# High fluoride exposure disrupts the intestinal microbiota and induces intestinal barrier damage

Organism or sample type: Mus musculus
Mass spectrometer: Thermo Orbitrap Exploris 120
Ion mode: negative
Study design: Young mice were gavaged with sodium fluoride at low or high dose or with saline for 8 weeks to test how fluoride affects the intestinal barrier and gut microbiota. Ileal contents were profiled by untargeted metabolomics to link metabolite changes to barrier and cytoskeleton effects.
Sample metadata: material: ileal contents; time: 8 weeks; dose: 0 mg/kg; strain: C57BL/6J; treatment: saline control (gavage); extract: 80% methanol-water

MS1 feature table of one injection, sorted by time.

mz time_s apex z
633.2932 222 7.6e5 2
206.0819 223 7.9e5 1
337.1407 223 4.8e5 -
306.1375 223 6.5e5 1
257.1390 223 6.5e5 -
173.0816 223 2.9e6 1
202.1081 224 1.5e6 1
229.1078 224 4.4e5 -
383.1703 224 1.6e6 1
477.1032 224 1.4e6 1
383.0799 224 5.7e5 1
552.2668 224 4.5e5 2
187.0067 224 3.2e6 1
379.2118 225 2.2e6 1
163.0397 225 1.5e6 1
243.1598 225 8.4e5 1
672.2860 225 6.3e5 1
242.1394 225 1.6e6 -
231.0770 225 9.2e5 1
301.0712 225 8.7e5 1
75.2564 225 8.2e5 -
695.2903 225 6.6e5 2
361.1498 225 6.1e5 -
479.0644 225 5.6e5 1
75.3121 225 5.6e5 -
256.1186 225 4.5e5 -
560.2651 225 2.2e6 2
369.1117 225 2.0e6 1
264.0873 225 1.8e6 1
289.1651 225 6.8e5 1
516.2628 225 5.7e5 -
192.0663 225 4.9e5 -
700.3045 226 3.1e6 2
595.1297 226 1.3e6 1
693.2549 226 1.1e6 1
672.7889 226 4.5e5 -
367.0850 226 1.1e6 1
498.2527 226 8.6e5 1
692.3064 226 2.7e6 2
669.3041 226 2.4e6 2
285.1702 226 1.1e6 1
186.0768 226 8.2e5 -
579.1710 226 6.8e5 1
662.2963 227 1.1e6 2
579.3758 227 5.0e5 1
365.1962 227 4.6e5 -
301.1651 227 1.5e6 1
565.1194 227 1.4e6 1
403.1424 227 8.8e5 1
412.1538 227 5.7e5 -
621.2665 227 5.2e5 1
117.0191 227 5.2e5 -
405.1577 227 5.2e5 -
395.0943 227 5.7e5 -
251.0590 227 1.8e6 -
329.1025 227 1.5e6 1
245.0927 227 1.4e6 1
508.2201 227 7.8e5 1
305.1059 227 7.0e5 -
281.1138 227 6.9e5 -
496.3138 227 4.4e5 -
503.2661 228 3.5e6 1
220.0610 228 1.8e6 1
191.0743 228 5.5e5 -
830.3776 228 4.8e5 -
242.1393 228 2.2e6 1
535.1080 228 9.6e5 1
568.2554 228 9.5e5 1
388.1791 228 8.0e5 -
181.0537 228 6.8e5 -
125.0683 228 6.2e5 -
206.0818 228 1.8e6 1
381.1911 228 9.9e5 1
654.2988 228 8.8e5 2
397.2226 228 6.8e5 -
413.1992 228 6.2e5 1
351.2169 229 1.4e6 1
690.3160 229 6.9e5 -
663.3007 229 6.4e5 2
228.0874 229 5.8e5 -
336.1478 229 1.2e6 -
423.1683 229 7.1e5 -
359.2064 229 6.8e5 -
376.1424 229 6.4e5 -
344.6534 229 6.0e5 2
243.1595 229 6.0e5 -
674.3205 229 1.2e6 1
525.2709 229 9.1e5 1
259.1183 229 6.8e5 -
218.0819 229 5.4e5 -
367.2117 229 1.1e6 -
637.1397 230 1.8e6 1
395.0797 230 1.5e6 1
289.1650 230 1.3e6 1
595.1290 230 7.2e5 1
485.2208 230 5.8e5 1
493.0771 230 4.6e5 -
698.3067 230 4.5e5 2
323.9999 230 4.5e5 -
261.1339 230 4.4e5 -
349.0013 230 3.4e6 1
162.8387 230 1.7e6 -
236.0923 230 1.2e6 1
482.2860 230 8.8e5 1
334.1319 230 6.6e5 -
327.0867 230 1.7e6 1
193.0501 230 1.6e6 1
385.1431 230 1.2e6 -
248.0922 230 9.1e5 -
395.2068 230 5.7e5 -
349.2008 230 5.3e5 -
380.1740 231 1.4e6 1
287.1494 231 1.0e6 1
351.0172 231 7.7e5 1
473.3222 231 1.3e6 1
171.0659 231 9.6e5 -
740.2796 231 4.9e5 2
607.1293 231 1.8e6 1
466.2914 231 7.8e5 1
565.1189 231 6.0e5 -
355.0515 231 5.8e5 -
519.1433 231 4.7e5 -
253.0501 231 3.5e6 1
245.0925 231 9.1e5 -
546.2730 231 7.6e5 -
544.3383 231 5.9e5 1
409.1062 231 5.0e5 -
507.2590 232 2.3e6 1
864.2917 232 4.7e5 1
231.1233 232 2.3e6 1
581.2700 232 2.2e6 2
533.2776 232 1.5e6 -
275.1857 232 6.3e5 -
381.1003 232 3.0e6 1
191.0743 232 1.3e6 -
241.1076 232 1.2e6 -
337.0174 232 4.4e5 -
379.2115 233 1.3e6 1
513.2345 233 1.3e6 1
269.0450 233 6.7e5 -
535.3740 233 3.3e6 1
488.1587 233 2.1e6 1
577.1186 233 8.8e5 -
315.1232 233 2.8e6 1
348.1477 233 1.1e6 1
646.3249 233 9.9e5 1
573.2461 233 7.6e5 1
297.6148 233 5.0e5 -
373.1858 233 7.7e5 1
530.3306 233 6.7e5 -
515.2682 233 6.0e5 -
484.2730 233 5.0e5 1
417.1577 233 4.6e5 -
473.2569 234 1.3e6 1
283.0604 234 6.3e5 -
345.2275 234 1.1e6 1
377.1957 234 7.3e5 1
426.1696 234 5.0e5 -
660.3410 234 2.7e6 1
599.3571 234 1.0e6 1
413.2076 234 7.0e5 1
609.3859 235 2.9e6 1
374.1628 235 1.1e6 -
347.2067 235 1.0e6 1
670.3119 235 9.2e5 2
698.3068 235 6.9e5 2
239.1283 235 5.2e5 -
469.2648 235 1.5e6 1
243.0771 235 1.2e6 1
647.3060 235 4.9e5 2
286.1109 235 5.1e5 -
351.1800 235 5.5e5 -
362.1634 235 5.0e5 -
383.2066 235 4.7e5 -
343.2116 236 2.8e6 1
480.2955 236 8.5e5 1
254.1393 236 7.0e5 -
291.0902 236 5.1e5 -
372.1473 236 4.4e5 -
243.1233 236 3.0e6 1
375.1652 236 1.9e6 -
427.0661 236 1.4e6 1
245.1389 236 3.3e6 1
381.2272 236 2.9e6 1
443.2176 236 1.4e6 1
479.1947 236 4.5e5 1
285.1126 236 2.6e6 1
544.2936 236 1.4e6 -
368.1162 236 9.3e5 1
245.0925 236 7.3e5 -
506.2136 236 6.6e5 -
365.0790 236 4.9e5 -
467.2127 237 1.2e6 1
531.2616 237 7.8e5 -
393.1941 237 3.3e6 1
450.2845 237 7.8e5 -
431.2097 237 5.2e5 -
844.3930 237 1.9e6 1
281.1389 237 5.4e5 -
507.2589 238 2.7e6 1
